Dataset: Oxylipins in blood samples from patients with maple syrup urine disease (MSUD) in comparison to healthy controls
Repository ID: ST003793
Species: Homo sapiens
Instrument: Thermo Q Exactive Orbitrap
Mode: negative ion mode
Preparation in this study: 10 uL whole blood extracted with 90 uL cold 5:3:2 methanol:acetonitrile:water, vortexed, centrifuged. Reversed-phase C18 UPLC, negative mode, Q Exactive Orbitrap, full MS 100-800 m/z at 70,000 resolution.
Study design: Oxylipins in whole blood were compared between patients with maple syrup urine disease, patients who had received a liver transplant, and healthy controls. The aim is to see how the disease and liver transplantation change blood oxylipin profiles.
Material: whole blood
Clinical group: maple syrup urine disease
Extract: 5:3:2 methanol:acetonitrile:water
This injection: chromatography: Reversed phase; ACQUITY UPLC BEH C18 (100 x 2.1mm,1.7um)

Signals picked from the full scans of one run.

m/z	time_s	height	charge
106.043	29	6.9e4	-
277.131	29	6.9e4	-
248.104	29	6.3e4	-
225.099	29	6.0e4	-
215.067	29	5.6e4	-
118.050	29	5.5e4	-
157.097	30	7.5e4	-
227.104	30	7.1e4	-
294.954	31	1.6e5	-
154.905	31	1.5e5	-
232.922	31	3.6e5	-
208.960	31	1.3e5	-
268.887	31	8.9e4	-
156.998	31	4.3e5	-
203.004	31	3.7e5	-
210.940	31	3.1e5	-
155.978	31	2.6e5	-
142.982	31	1.6e5	-
210.950	31	1.5e5	-
230.909	31	1.4e5	-
346.903	31	1.2e5	-
121.059	31	9.7e4	-
297.878	31	9.5e4	-
426.932	32	2.9e5	-
392.897	32	2.0e5	-
421.888	32	1.8e5	-
286.922	32	1.6e5	-
323.943	32	1.1e5	-
129.003	32	1.1e5	-
394.895	32	7.4e4	-
270.980	32	3.1e5	-
220.971	32	1.7e5	-
378.907	32	1.5e5	-
614.900	32	1.1e5	-
229.020	32	1.0e5	-
307.907	32	4.3e5	-
332.927	32	4.2e5	-
206.955	32	3.0e5	-
217.020	32	2.9e5	-
306.910	32	2.9e5	-
454.927	32	2.6e5	-
376.910	32	2.0e5	-
278.925	32	1.9e5	-
400.902	32	1.6e5	-
427.933	32	1.5e5	-
116.985	32	1.4e5	-
269.960	32	1.3e5	-
201.984	32	1.2e5	-
275.906	32	1.2e5	-
377.912	32	1.2e5	-
188.988	32	1.2e5	-
287.970	32	1.1e5	-
331.001	32	9.8e4	-
312.934	32	9.4e4	-
427.921	32	8.2e4	-
320.936	33	3.3e5	-
322.942	33	3.2e5	-
171.014	33	2.6e5	-
102.987	33	2.2e5	-
232.998	33	2.1e5	-
417.928	33	2.1e5	1
266.925	33	1.7e5	-
284.995	33	1.7e5	-
316.985	33	1.6e5	-
208.952	33	1.4e5	-
384.961	33	1.4e5	-
428.930	33	1.4e5	-
216.969	33	1.3e5	-
139.983	33	1.3e5	-
256.964	33	1.2e5	-
324.939	33	1.1e5	-
296.890	33	1.1e5	-
173.030	33	1.1e5	-
253.964	33	9.8e4	-
200.005	33	9.7e4	-
586.906	33	9.1e4	-
450.894	33	8.9e4	-
222.124	33	8.3e4	-
488.903	33	4.5e5	1
178.948	33	3.6e5	-
473.926	33	3.5e5	-
118.965	33	3.5e5	-
408.874	33	3.0e5	1
618.861	33	2.8e5	1
308.906	33	2.3e5	-
276.961	33	1.8e5	-
322.933	33	1.8e5	-
475.924	33	1.7e5	-
359.946	33	1.7e5	-
336.914	33	1.6e5	-
401.950	33	1.5e5	-
424.851	33	1.5e5	-
436.867	33	1.4e5	-
615.901	33	1.3e5	-
252.901	33	1.3e5	-
255.135	33	1.2e5	-
616.900	33	1.2e5	-
334.952	33	1.2e5	-
507.875	33	1.1e5	-
588.904	33	8.9e4	-
315.965	33	8.6e4	-
358.945	33	4.0e5	-
474.922	33	3.3e5	-
292.930	33	2.8e5	-
406.910	33	2.7e5	-
602.883	33	2.7e5	1
504.881	33	2.5e5	-
548.853	33	2.4e5	-
260.942	33	2.3e5	-
522.854	33	2.3e5	1
434.872	33	2.2e5	-
422.887	33	2.1e5	1
646.855	33	1.8e5	-
360.942	33	1.8e5	-
303.947	33	1.8e5	-
631.879	33	1.6e5	-
426.919	33	1.6e5	-
760.836	33	1.6e5	-
632.877	33	1.5e5	-
506.876	33	1.5e5	-
392.888	33	1.4e5	-
437.865	33	1.3e5	-
286.957	33	1.3e5	-
294.902	33	1.3e5	-
243.980	33	1.3e5	-
520.892	33	1.2e5	-
310.871	33	1.2e5	-
346.978	33	1.2e5	-
236.932	33	1.2e5	-
744.858	33	1.2e5	-
446.943	33	1.1e5	-
309.905	33	8.5e4	-
197.005	33	6.7e4	-
630.878	34	2.3e5	-
332.963	34	1.7e5	-
746.858	34	1.2e5	-
321.937	34	9.9e4	-
311.970	34	9.5e4	-
336.949	34	7.6e4	-
234.935	34	2.1e5	-
185.082	34	1.1e5	-
476.861	34	9.5e4	-
245.063	34	3.9e5	-
373.059	34	2.3e5	-
556.892	34	2.2e5	-
600.862	34	2.2e5	-
584.885	34	1.8e5	1
572.870	34	1.5e5	-
557.893	34	1.4e5	-
359.044	34	1.3e5	-
455.928	34	1.3e5	-
362.880	34	1.2e5	-
189.007	34	9.1e4	-
538.890	35	4.0e5	-
372.899	35	3.8e5	-
222.037	35	3.1e5	-
442.908	35	1.9e5	-
358.921	35	1.7e5	-
312.952	35	1.2e5	-
161.979	35	1.2e5	-
622.853	35	3.3e5	-
213.085	35	2.3e5	-
476.921	35	1.8e5	-
258.918	35	4.4e5	-
244.938	35	4.2e5	-
416.884	35	3.3e5	-
222.049	35	2.7e5	-
384.861	36	4.1e5	-
300.899	36	3.5e5	-
322.893	36	2.9e5	-
130.956	36	2.7e5	-
316.872	36	2.0e5	-
218.934	36	3.8e5	-
354.841	36	3.7e5	-
232.910	36	3.2e5	-
238.932	36	3.1e5	-
286.854	36	3.0e5	-
170.943	36	2.7e5	-
270.992	36	2.3e5	-
312.865	36	2.2e5	-
122.951	36	2.2e5	-
172.027	36	1.9e5	-
412.800	36	1.9e5	-
256.903	36	1.9e5	-
288.851	36	1.5e5	-
244.877	36	4.4e5	-
328.839	36	4.1e5	-
186.917	36	3.2e5	-
202.892	36	2.0e5	-
428.773	36	1.7e5	-
212.059	36	1.5e5	-
430.771	36	1.4e5	-
562.663	36	1.4e5	-
344.812	37	4.2e5	-
110.925	37	3.2e5	-
330.836	37	3.1e5	-
142.914	37	2.1e5	-
203.082	37	1.9e5	-
188.915	37	1.4e5	-
192.975	37	2.4e5	-
